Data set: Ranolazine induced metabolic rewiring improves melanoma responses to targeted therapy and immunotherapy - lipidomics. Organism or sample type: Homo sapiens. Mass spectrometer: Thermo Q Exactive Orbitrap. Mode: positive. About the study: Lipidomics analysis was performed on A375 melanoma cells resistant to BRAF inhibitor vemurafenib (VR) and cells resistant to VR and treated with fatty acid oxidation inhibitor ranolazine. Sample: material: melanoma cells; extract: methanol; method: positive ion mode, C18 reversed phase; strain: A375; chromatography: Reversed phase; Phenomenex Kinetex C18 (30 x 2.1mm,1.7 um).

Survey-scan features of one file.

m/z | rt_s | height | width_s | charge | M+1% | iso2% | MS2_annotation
284.8887 | 12 | 5.2e6 | 13 | - | - | - |
262.9068 | 12 | 3.3e6 | 4 | - | - | - |
330.0729 | 12 | 2.3e6 | 4 | - | - | - |
352.0548 | 12 | 1.9e6 | 4 | - | - | - |
382.8655 | 12 | 1.8e6 | 4 | - | - | - |
164.9300 | 13 | 3.3e7 | 12 | - | - | - |
256.8205 | 13 | 1.5e7 | 4 | - | - | - |
254.8235 | 13 | 1.1e7 | 4 | - | - | - |
142.9481 | 13 | 9.1e6 | 13 | - | - | - |
430.6965 | 13 | 8.0e6 | 4 | - | - | - |
432.6935 | 13 | 7.3e6 | 4 | - | - | - |
258.8177 | 13 | 7.2e6 | 4 | - | - | - |
196.8651 | 13 | 6.7e6 | 4 | - | - | - |
280.8472 | 13 | 6.7e6 | 5 | - | - | - |
398.7615 | 13 | 6.7e6 | 4 | - | - | - |
198.8621 | 13 | 6.7e6 | 4 | - | - | - |
372.7379 | 13 | 6.4e6 | 4 | - | - | - |
456.7200 | 13 | 5.8e6 | 4 | - | - | - |
338.8059 | 13 | 5.5e6 | 5 | - | - | - |
340.8029 | 13 | 5.1e6 | 5 | - | - | - |
314.7792 | 13 | 5.1e6 | 4 | - | - | - |
374.7349 | 13 | 5.1e6 | 4 | - | - | - |
396.7644 | 13 | 5.0e6 | 4 | - | - | - |
488.6551 | 13 | 4.5e6 | 4 | - | - | - |
282.8442 | 13 | 4.3e6 | 5 | - | - | - |
514.6788 | 13 | 3.9e6 | 4 | - | - | - |
458.7171 | 13 | 3.7e6 | 4 | - | - | - |
370.7409 | 13 | 3.6e6 | 4 | - | - | - |
316.7763 | 13 | 3.5e6 | 4 | - | - | - |
454.7230 | 13 | 3.5e6 | 4 | - | - | - |
312.7822 | 13 | 3.3e6 | 4 | - | - | - |
136.0618 | 13 | 3.3e6 | 5 | - | - | - |
516.6760 | 13 | 3.1e6 | 4 | - | - | - |
400.7585 | 13 | 3.0e6 | 4 | - | - | - |
574.6341 | 13 | 2.7e6 | 4 | - | - | - |
572.6371 | 13 | 2.7e6 | 4 | - | - | - |
138.9064 | 13 | 2.5e6 | 4 | - | - | - |
200.8591 | 13 | 2.2e6 | 4 | - | - | - |
512.6818 | 13 | 2.0e6 | 4 | - | - | - |
140.9034 | 13 | 1.9e6 | 4 | - | - | - |
342.7999 | 13 | 1.9e6 | 5 | - | - | - |
518.6730 | 13 | 1.3e6 | 4 | - | - | - |
270.7975 | 13 | 8.2e5 | 5 | - | - | - |
412.7385 | 13 | 5.7e5 | 6 | - | - | - |
220.9095 | 14 | 1.2e7 | 6 | - | - | - |
222.9065 | 14 | 7.9e6 | 6 | - | - | - |
302.8291 | 14 | 4.6e6 | 8 | - | - | - |
420.8266 | 14 | 4.1e6 | 6 | - | - | - |
418.8296 | 14 | 3.4e6 | 6 | - | - | - |
280.8649 | 14 | 3.1e6 | 5 | - | - | - |
278.8681 | 14 | 3.0e6 | 6 | - | - | - |
396.7823 | 14 | 2.9e6 | 5 | - | - | - |
304.8261 | 14 | 2.8e6 | 8 | - | - | - |
502.8295 | 14 | 2.7e6 | 6 | - | - | - |
478.7854 | 14 | 2.5e6 | 5 | - | - | - |
360.8710 | 14 | 2.3e6 | 6 | - | - | - |
362.8680 | 14 | 2.2e6 | 6 | - | - | - |
454.7408 | 14 | 2.2e6 | 5 | - | - | - |
500.8328 | 14 | 2.1e6 | 5 | - | - | - |
560.7887 | 14 | 2.0e6 | 3 | - | - | - |
394.7853 | 14 | 1.9e6 | 5 | - | - | - |
338.8231 | 14 | 1.7e6 | 5 | - | - | - |
456.7377 | 14 | 1.6e6 | 5 | - | - | - |
336.8266 | 14 | 1.5e6 | 5 | - | - | - |
261.1308 | 14 | 1.4e6 | 7 | - | - | - |
642.7914 | 14 | 1.4e6 | 5 | - | - | - |
217.1046 | 14 | 1.3e6 | 7 | - | - | - |
504.8273 | 14 | 1.3e6 | 5 | - | - | - |
362.7847 | 14 | 1.2e6 | 7 | - | - | - |
224.9035 | 14 | 1.2e6 | 6 | - | - | - |
558.7916 | 14 | 1.2e6 | 5 | - | - | - |
272.7945 | 14 | 1.1e6 | 5 | - | - | - |
562.7860 | 14 | 1.0e6 | 5 | - | - | - |
340.8195 | 14 | 9.4e5 | 5 | - | - | - |
301.1411 | 14 | 9.0e5 | 27 | - | - | - |
644.7886 | 14 | 7.9e5 | 5 | - | - | - |
414.7357 | 14 | 7.3e5 | 6 | - | - | - |
700.7510 | 14 | 7.2e5 | 5 | - | - | - |
478.7020 | 14 | 7.2e5 | 6 | - | - | - |
356.7767 | 14 | 7.0e5 | 7 | - | - | - |
364.8652 | 14 | 6.8e5 | 5 | - | - | - |
472.6941 | 14 | 6.7e5 | 5 | - | - | - |
354.7798 | 14 | 6.4e5 | 7 | - | - | - |
296.8210 | 14 | 5.9e5 | 10 | - | - | - |
434.8035 | 14 | 5.2e5 | 6 | - | - | - |
306.8232 | 14 | 4.7e5 | 8 | - | - | - |
476.7050 | 14 | 4.7e5 | 6 | - | - | - |
418.7464 | 14 | 4.5e5 | 7 | - | - | - |
203.0526 | 14 | 3.7e5 | 5 | - | - | - |
416.7325 | 14 | 3.5e5 | 7 | - | - | - |
353.2661 | 14 | 3.2e5 | 10 | - | - | - |
244.9539 | 16 | 4.9e7 | 7 | 1 | 5 | 32 |
244.8706 | 16 | 6.8e6 | 10 | - | - | - |
384.9155 | 16 | 5.4e6 | 6 | 1 | 7 | 61 |
444.8711 | 16 | 4.9e6 | 7 | - | - | - |
442.8742 | 16 | 4.8e6 | 7 | - | - | - |
524.8775 | 16 | 3.3e6 | 6 | - | - | - |
526.8745 | 16 | 3.1e6 | 6 | - | - | - |
606.8802 | 16 | 2.5e6 | 6 | - | - | - |
302.9125 | 16 | 2.4e6 | 7 | - | - | - |
608.8781 | 16 | 2.2e6 | 6 | - | - | - |
246.8675 | 16 | 2.1e6 | 10 | - | - | - |
280.0920 | 16 | 2.0e6 | 3 | - | - | - |
584.8334 | 16 | 1.8e6 | 5 | - | - | - |
304.9095 | 16 | 1.7e6 | 7 | - | - | - |
666.8358 | 16 | 1.7e6 | 6 | - | - | - |
162.9508 | 16 | 1.7e6 | 8 | - | - | - |
582.8359 | 16 | 1.6e6 | 5 | - | - | - |
446.8682 | 16 | 1.5e6 | 6 | - | - | - |
236.8834 | 16 | 1.4e6 | 6 | - | - | - |
748.8392 | 16 | 1.3e6 | 6 | - | - | - |
360.7877 | 16 | 1.3e6 | 7 | - | - | - |
664.8387 | 16 | 1.2e6 | 7 | - | - | - |
724.7948 | 16 | 1.1e6 | 5 | - | - | - |
746.8418 | 16 | 1.0e6 | 6 | - | - | - |
528.8717 | 16 | 9.5e5 | 6 | - | - | - |
238.8804 | 16 | 9.3e5 | 7 | - | - | - |
640.7942 | 16 | 8.4e5 | 5 | - | - | - |
586.8305 | 16 | 8.0e5 | 6 | - | - | - |
668.8325 | 16 | 7.7e5 | 5 | - | - | - |
610.8754 | 16 | 7.4e5 | 6 | - | - | - |
584.7497 | 16 | 7.1e5 | 6 | - | - | - |
480.7648 | 16 | 7.1e5 | 5 | - | - | - |
176.0658 | 16 | 6.9e5 | 7 | - | - | - |
238.8624 | 16 | 6.8e5 | 11 | - | - | - |
524.7938 | 16 | 6.8e5 | 6 | - | - | - |
422.8059 | 16 | 6.7e5 | 6 | - | - | - |
502.7465 | 16 | 6.7e5 | 6 | - | - | - |
582.7522 | 16 | 6.6e5 | 5 | - | - | - |
560.7052 | 16 | 6.6e5 | 5 | - | - | - |
500.7494 | 16 | 6.4e5 | 5 | - | - | - |
828.8444 | 16 | 6.4e5 | 5 | - | - | - |
726.7928 | 16 | 6.2e5 | 5 | - | - | - |
436.8008 | 16 | 6.2e5 | 6 | - | - | - |
504.8090 | 16 | 5.9e5 | 7 | - | - | - |
722.7975 | 16 | 5.8e5 | 5 | - | - | - |
388.9094 | 16 | 5.6e5 | 6 | - | - | - |
420.8091 | 16 | 5.6e5 | 6 | - | - | - |
164.9477 | 16 | 5.5e5 | 8 | - | - | - |
420.7432 | 16 | 5.3e5 | 7 | - | - | - |
518.8043 | 16 | 5.1e5 | 5 | - | - | - |
478.7674 | 16 | 5.0e5 | 6 | - | - | - |
502.8120 | 16 | 4.9e5 | 7 | - | - | - |
210.0501 | 16 | 4.6e5 | 6 | - | - | - |
298.8183 | 16 | 4.4e5 | 8 | - | - | - |
318.8866 | 16 | 4.1e5 | 5 | - | - | - |
364.7817 | 16 | 3.7e5 | 7 | - | - | - |
586.7471 | 16 | 3.3e5 | 7 | - | - | - |
408.9599 | 17 | 1.5e7 | 7 | 1 | 8 | 31 |
490.9631 | 17 | 1.3e7 | 6 | 1 | 11 | 32 |
572.9662 | 17 | 7.9e6 | 6 | 1 | 14 | 32 |
466.9187 | 17 | 7.7e6 | 6 | 1 | 9 | 65 |
260.9279 | 17 | 7.0e6 | 7 | - | - | - |
679.0134 | 17 | 6.9e6 | 6 | 1 | 17 | - |
654.9691 | 17 | 5.4e6 | 6 | 1 | 17 | 30 |
548.9218 | 17 | 5.3e6 | 6 | 1 | 10 | 60 |
326.9569 | 17 | 3.6e6 | 7 | - | - | - |
630.9247 | 17 | 3.6e6 | 5 | 1 | 12 | 72 |
736.9720 | 17 | 3.4e6 | 6 | 1 | 18 | 31 |
262.9251 | 17 | 2.9e6 | 7 | - | - | - |
712.9276 | 17 | 2.6e6 | 5 | - | - | - |
843.0193 | 17 | 1.9e6 | 5 | - | - | - |
818.9748 | 17 | 1.9e6 | 4 | - | - | - |
424.9339 | 17 | 1.9e6 | 6 | - | - | - |
690.8802 | 17 | 1.8e6 | 6 | - | - | - |
293.0994 | 17 | 1.7e6 | 6 | - | - | - |
714.9249 | 17 | 1.7e6 | 5 | - | - | - |
688.8831 | 17 | 1.7e6 | 6 | - | - | - |
794.9306 | 17 | 1.6e6 | 5 | - | - | - |
770.8860 | 17 | 1.5e6 | 5 | - | - | - |
572.8829 | 17 | 1.5e6 | 6 | - | - | - |
384.8321 | 17 | 1.4e6 | 7 | - | - | - |
654.8858 | 17 | 1.4e6 | 5 | - | - | - |
482.8929 | 17 | 1.3e6 | 6 | - | - | - |
468.8980 | 17 | 1.2e6 | 6 | - | - | - |
772.8839 | 17 | 1.2e6 | 5 | - | - | - |
466.8354 | 17 | 1.1e6 | 7 | - | - | - |
588.9401 | 17 | 1.1e6 | 5 | - | - | - |
265.1117 | 17 | 1.1e6 | 10 | - | - | - | C12H17N4OS+
328.9539 | 17 | 1.1e6 | 7 | - | - | - |
548.8385 | 17 | 1.1e6 | 6 | - | - | - |
630.8409 | 17 | 1.1e6 | 6 | - | - | - |
796.9282 | 17 | 1.1e6 | 5 | - | - | - |
876.9331 | 17 | 1.1e6 | 4 | - | - | - |
925.0222 | 17 | 9.3e5 | 5 | - | - | - |
386.8293 | 17 | 9.1e5 | 7 | - | - | - |
484.8899 | 17 | 8.9e5 | 6 | - | - | - |
670.9421 | 17 | 8.8e5 | 5 | - | - | - |
564.8958 | 17 | 8.6e5 | 6 | - | - | - |
830.8426 | 17 | 8.5e5 | 5 | - | - | - |
444.8536 | 17 | 8.3e5 | 7 | - | - | - |
900.9778 | 17 | 8.1e5 | 4 | - | - | - |
470.9129 | 17 | 8.0e5 | 6 | - | - | - |
442.7910 | 17 | 8.0e5 | 6 | - | - | - |
400.8897 | 17 | 8.0e5 | 6 | - | - | - |
460.8447 | 17 | 7.9e5 | 6 | - | - | - |
468.8324 | 17 | 7.8e5 | 8 | - | - | - |
608.7944 | 17 | 7.7e5 | 5 | - | - | - |
606.7971 | 17 | 7.7e5 | 5 | - | - | - |
526.7910 | 17 | 7.7e5 | 8 | - | - | - |
712.8440 | 17 | 7.6e5 | 5 | - | - | - |
426.9304 | 17 | 7.5e5 | 5 | - | - | - |
852.8891 | 17 | 7.5e5 | 5 | - | - | - |
458.8483 | 17 | 7.4e5 | 7 | - | - | - |
632.8387 | 17 | 7.3e5 | 6 | - | - | - |
566.8933 | 17 | 7.3e5 | 5 | - | - | - |
508.9340 | 17 | 7.2e5 | 5 | - | - | - |
550.8356 | 17 | 7.2e5 | 5 | - | - | - |
526.8563 | 17 | 7.1e5 | 6 | - | - | - |
820.9732 | 17 | 7.0e5 | 4 | - | - | - |
736.8885 | 17 | 7.0e5 | 5 | - | - | - |
446.8506 | 17 | 7.0e5 | 6 | - | - | - |
304.8916 | 17 | 6.9e5 | 8 | - | - | - |
646.8979 | 17 | 6.7e5 | 5 | - | - | - |
276.9017 | 17 | 6.5e5 | 4 | - | - | - |
444.7878 | 17 | 6.3e5 | 7 | - | - | - |
402.8866 | 17 | 5.8e5 | 6 | - | - | - |
574.8804 | 17 | 5.5e5 | 5 | - | - | - |
624.8525 | 17 | 5.5e5 | 5 | - | - | - |
342.9309 | 17 | 5.4e5 | 6 | - | - | - |
542.8485 | 17 | 5.4e5 | 5 | - | - | - |
340.0718 | 17 | 5.1e5 | 4 | - | - | - |
622.8538 | 17 | 5.0e5 | 5 | - | - | - |
318.8029 | 17 | 5.0e5 | 7 | - | - | - |
688.8003 | 17 | 5.0e5 | 5 | - | - | - |
540.8513 | 17 | 5.0e5 | 6 | - | - | - |
690.7982 | 17 | 4.8e5 | 5 | - | - | - |
794.8482 | 17 | 4.7e5 | 6 | - | - | - |
202.9432 | 17 | 4.7e5 | 6 | - | - | - |
552.9162 | 17 | 4.6e5 | 5 | - | - | - |
528.8534 | 17 | 4.4e5 | 5 | - | - | - |
666.7539 | 17 | 4.4e5 | 5 | - | - | - |
714.8433 | 17 | 4.2e5 | 5 | - | - | - |
470.8950 | 17 | 3.8e5 | 6 | - | - | - |
528.8355 | 17 | 3.5e5 | 5 | - | - | - |
268.9982 | 18 | 1.3e8 | 7 | 1 | 7 | 1 |
186.9953 | 18 | 4.7e7 | 7 | 1 | 4 | 1 |
433.0044 | 18 | 4.1e7 | 6 | 1 | 11 | 3 |
515.0077 | 18 | 3.0e7 | 6 | 1 | 14 | 4 |
351.0014 | 18 | 1.7e7 | 7 | 1 | 9 | - |
597.0105 | 18 | 1.4e7 | 6 | 1 | 17 | - |
284.9722 | 18 | 1.2e7 | 6 | 1 | 6 | 6 |
350.9179 | 18 | 5.4e6 | 7 | - | - | - |
326.8735 | 18 | 5.1e6 | 6 | - | - | - |
448.9784 | 18 | 4.7e6 | 5 | - | - | - |
761.0164 | 18 | 3.8e6 | 5 | 1 | 21 | - |
202.9692 | 18 | 3.7e6 | 6 | - | - | - |
530.9818 | 18 | 3.4e6 | 5 | - | - | - |
366.9754 | 18 | 3.0e6 | 6 | - | - | - |
246.9331 | 18 | 2.7e6 | 8 | - | - | - |
408.8765 | 18 | 2.0e6 | 6 | - | - | - |
506.9372 | 18 | 1.9e6 | 6 | - | - | - |
596.9274 | 18 | 1.8e6 | 6 | - | - | - |
292.9594 | 18 | 1.6e6 | 5 | - | - | - |
226.9878 | 18 | 1.5e6 | 6 | - | - | - |
612.9843 | 18 | 1.4e6 | 5 | - | - | - |
328.8704 | 18 | 1.4e6 | 7 | - | - | - |
328.9362 | 18 | 1.3e6 | 7 | - | - | - |
492.9421 | 18 | 1.3e6 | 7 | - | - | - |
254.9827 | 18 | 1.1e6 | 8 | - | - | - |
678.9305 | 18 | 1.0e6 | 6 | - | - | - |
550.9003 | 18 | 8.8e5 | 6 | - | - | - |
366.8918 | 18 | 8.6e5 | 6 | - | - | - |
456.9650 | 18 | 7.7e5 | 5 | - | - | - |
146.0188 | 18 | 7.6e5 | 8 | - | - | - |
694.9863 | 18 | 7.1e5 | 5 | - | - | - |
574.9447 | 18 | 7.0e5 | 6 | - | - | - |
538.9686 | 18 | 6.7e5 | 5 | - | - | - |
410.8733 | 18 | 6.1e5 | 7 | - | - | - |
492.8766 | 18 | 6.0e5 | 5 | - | - | - |
388.8739 | 18 | 5.8e5 | 6 | - | - | - |
374.9621 | 18 | 5.7e5 | 5 | - | - | - |
204.9225 | 18 | 5.4e5 | 11 | - | - | - |
818.8928 | 18 | 5.1e5 | 6 | - | - | - |
418.9889 | 18 | 5.0e5 | 6 | - | - | - |
320.8002 | 18 | 4.7e5 | 6 | - | - | - |
231.6491 | 18 | 4.6e5 | 6 | - | - | - |
446.8333 | 18 | 3.8e5 | 6 | - | - | - |
620.9721 | 18 | 3.7e5 | 5 | - | - | - |
424.8512 | 18 | 3.4e5 | 4 | - | - | - |
450.9745 | 18 | 3.2e5 | 4 | - | - | - |
842.9367 | 18 | 3.2e5 | 6 | - | - | - |
470.8768 | 18 | 3.2e5 | 6 | - | - | - |
397.1046 | 19 | 2.7e8 | 7 | 1 | 23 | 6 |
381.1305 | 19 | 1.9e8 | 6 | 1 | 22 | 3 |
755.2458 | 19 | 1.1e7 | 5 | 1 | 42 | 17 |
739.2718 | 19 | 9.4e6 | 5 | 1 | 42 | 14 | C40H44NaO12+
180.9039 | 19 | 2.8e6 | 10 | - | - | - |
498.2461 | 19 | 1.2e6 | 5 | 1 | 34 | - |
128.9536 | 19 | 8.8e5 | 5 | - | - | - |
512.2616 | 19 | 8.1e5 | 6 | 1 | 30 | - |
127.9228 | 19 | 5.5e5 | 6 | - | - | - |
485.1158 | 19 | 5.2e5 | 4 | - | - | - |
567.1189 | 19 | 3.8e5 | 5 | - | - | - |
300.8626 | 19 | 3.7e5 | 12 | - | - | - |
127.9201 | 19 | 3.1e5 | 5 | - | - | - |
359.1486 | 20 | 1.4e8 | 7 | 1 | 23 | 3 |
376.1754 | 20 | 5.6e7 | 7 | 1 | 22 | 3 | C20H26NO6+
341.1382 | 20 | 6.9e6 | 7 | 1 | 21 | - | C20H21O5+
253.1069 | 20 | 6.1e6 | 8 | 1 | 16 | - | C13H17O5+
267.0862 | 20 | 3.3e6 | 7 | 1 | 15 | - | C13H15O6+
463.1335 | 20 | 3.0e6 | 7 | 1 | 22 | - |
251.0912 | 20 | 2.4e6 | 8 | 1 | 12 | - | C13H15O5+
147.0651 | 20 | 2.1e6 | 7 | - | - | - | C6H11O4+
439.0889 | 20 | 1.1e6 | 6 | - | - | - |
249.0756 | 20 | 1.0e6 | 7 | - | - | - |
403.1121 | 20 | 5.5e5 | 5 | - | - | - |
235.0965 | 20 | 3.9e5 | 9 | - | - | - |
441.0855 | 20 | 3.1e5 | 6 | - | - | - |
417.2017 | 22 | 7.3e7 | 9 | 1 | 24 | 4 |
446.2534 | 23 | 1.9e6 | 9 | 1 | 28 | 6 |
404.2069 | 23 | 1.1e6 | 9 | 1 | 20 | - |
390.1912 | 23 | 6.4e5 | 10 | - | - | - | C21H28NO6+
432.2384 | 23 | 5.4e5 | 10 | 1 | 25 | - |
184.0735 | 23 | 3.4e5 | 27 | - | - | - |
154.1204 | 31 | 6.9e5 | 24 | 1 | 9 | - |
140.1047 | 31 | 6.6e5 | 25 | 1 | 7 | - |
490.0806 | 41 | 3.7e6 | 9 | 1 | 26 | 35 |
505.2344 | 59 | 9.2e5 | 6 | 1 | 33 | 6 |
355.2850 | 83 | 2.0e6 | 8 | 1 | 22 | 3 | C21H39O4+
373.2956 | 83 | 4.3e5 | 8 | 1 | 21 | - |
496.3408 | 90 | 1.4e6 | 9 | 1 | 27 | 5 | LPC 16:0, C24H50NO7P [M+H]+
526.3153 | 90 | 4.6e5 | 7 | 1 | 27 | - |
583.3254 | 90 | 4.2e5 | 5 | 1 | 29 | - |
284.3317 | 90 | 3.5e5 | 9 | 1 | 18 | - |
522.3566 | 94 | 9.5e5 | 10 | 1 | 29 | 6 | LPC 18:1, C26H52NO7P [M+H]+
480.3098 | 96 | 4.2e5 | 8 | 1 | 31 | - | LPE 18:1, C23H46NO7P [M+H]+
325.2355 | 98 | 2.1e6 | 5 | 1 | 18 | - |
285.2429 | 98 | 1.4e6 | 5 | 1 | 19 | - | C17H33O3+
303.2536 | 98 | 9.8e5 | 5 | 1 | 18 | - | MG 14:0, C17H34O4 [M+H]+
422.3120 | 98 | 5.7e5 | 10 | 1 | 22 | - |
438.2990 | 100 | 5.1e5 | 7 | 1 | 25 | - |
336.3268 | 100 | 4.2e5 | 5 | 1 | 23 | - | C22H42NO+
543.3445 | 106 | 3.3e5 | 4 | 1 | 35 | - |
524.3723 | 108 | 6.6e5 | 5 | 1 | 25 | - | LPC 18:0, C26H54NO7P [M+H]+
312.3628 | 110 | 3.4e5 | 13 | 1 | 22 | - |
482.3254 | 111 | 5.2e5 | 5 | 1 | 26 | - |
508.3769 | 115 | 4.0e5 | 6 | 1 | 32 | - |
353.2662 | 116 | 1.5e8 | 5 | 1 | 21 | 2 |
313.2737 | 116 | 7.4e7 | 5 | 1 | 21 | 2 |
331.2843 | 116 | 5.4e7 | 5 | 1 | 22 | 2 |
683.5433 | 116 | 1.0e7 | 5 | 1 | 40 | 10 |
348.3111 | 116 | 9.5e6 | 5 | 1 | 21 | - |
727.6007 | 116 | 4.9e6 | 14 | 1 | 44 | 11 |
369.2403 | 116 | 4.8e6 | 5 | 1 | 22 | 6 |
239.2370 | 116 | 3.5e6 | 5 | 1 | 17 | - | C16H31O+
691.5295 | 116 | 2.8e6 | 13 | 1 | 38 | 11 |
257.2475 | 116 | 2.4e6 | 5 | 1 | 15 | - |
317.3051 | 116 | 1.7e6 | 5 | - | - | - |
299.2946 | 116 | 1.7e6 | 5 | - | - | - |
126.2382 | 116 | 1.3e6 | 5 | - | - | - |
726.6041 | 116 | 1.1e6 | 14 | - | - | - |
686.5750 | 116 | 1.1e6 | 6 | 1 | 47 | - |
690.5328 | 116 | 5.9e5 | 13 | - | - | - |
221.2266 | 116 | 4.9e5 | 5 | - | - | - |
159.7421 | 116 | 4.5e5 | 5 | - | - | - |
762.5036 | 116 | 3.6e5 | 5 | - | - | - |
707.5032 | 116 | 3.3e5 | 11 | 1 | 44 | - |
797.4854 | 116 | 3.1e5 | 5 | - | - | - |
466.3297 | 117 | 1.0e6 | 5 | 1 | 26 | - |
371.1012 | 118 | 3.3e5 | 5 | - | - | - |
435.2702 | 121 | 3.4e5 | 18 | - | - | - |
379.2821 | 122 | 1.7e6 | 6 | 1 | 23 | - |
357.2999 | 122 | 6.7e5 | 6 | 1 | 22 | - |
339.2897 | 122 | 4.7e5 | 5 | 1 | 24 | - |
265.2528 | 122 | 3.6e5 | 5 | - | - | - |
367.2823 | 123 | 7.9e5 | 5 | 1 | 26 | - |
444.3801 | 127 | 3.5e5 | 10 | 1 | 29 | - |
755.6324 | 129 | 9.5e5 | 4 | 1 | 46 | - |
711.5746 | 130 | 5.2e5 | 9 | 1 | 50 | - |
381.2976 | 131 | 1.2e8 | 6 | 1 | 23 | 3 |
341.3052 | 131 | 4.4e7 | 5 | 1 | 23 | 3 | C21H41O3+
359.3157 | 131 | 4.3e7 | 5 | 1 | 23 | 3 | MG 18:0, C21H42O4 [M+H]+
376.3425 | 131 | 9.1e6 | 5 | 1 | 23 | 3 | C21H46NO4+
739.6059 | 131 | 8.9e6 | 5 | 1 | 49 | 11 |
397.2716 | 131 | 5.2e6 | 5 | 1 | 23 | 6 |
249.2537 | 131 | 3.3e6 | 16 | 1 | 13 | - |
783.6637 | 131 | 2.9e6 | 14 | 1 | 48 | 13 |
267.2684 | 131 | 2.6e6 | 5 | 1 | 19 | - | C18H35O+
235.2382 | 131 | 2.6e6 | 18 | 1 | 13 | - |
263.2696 | 131 | 1.7e6 | 15 | - | - | - |
285.2789 | 131 | 1.7e6 | 5 | 1 | 20 | - |
747.5924 | 131 | 1.6e6 | 11 | 1 | 48 | 12 |
327.3259 | 131 | 1.5e6 | 5 | 1 | 21 | - | C21H43O2+
627.4007 | 131 | 1.4e6 | 5 | 1 | 41 | - |
345.3365 | 131 | 1.3e6 | 5 | 1 | 19 | - |
401.3414 | 131 | 1.1e6 | 5 | 1 | 32 | - |
494.3610 | 131 | 8.4e5 | 4 | 1 | 33 | - | LPE O-20:1, C25H52NO6P [M+H]+
742.6391 | 131 | 8.4e5 | 5 | 1 | 39 | 8 |
628.1948 | 131 | 4.5e5 | 4 | - | - | - |
557.4429 | 131 | 4.3e5 | 4 | - | - | - |
746.5959 | 131 | 3.8e5 | 10 | - | - | - |
394.2227 | 131 | 3.6e5 | 48 | - | - | - | C21H28O6 [M+NH4]+
134.4868 | 131 | 3.5e5 | 4 | - | - | - |
629.1952 | 131 | 3.1e5 | 4 | 1 | 53 | - |
782.6670 | 132 | 6.7e5 | 14 | - | - | - |
884.5439 | 137 | 6.5e5 | 5 | - | - | - |
391.2844 | 139 | 2.9e7 | 5 | 1 | 27 | 4 |
149.0235 | 139 | 7.5e6 | 5 | 1 | 9 | - |
413.2665 | 139 | 6.6e6 | 5 | 1 | 27 | - |
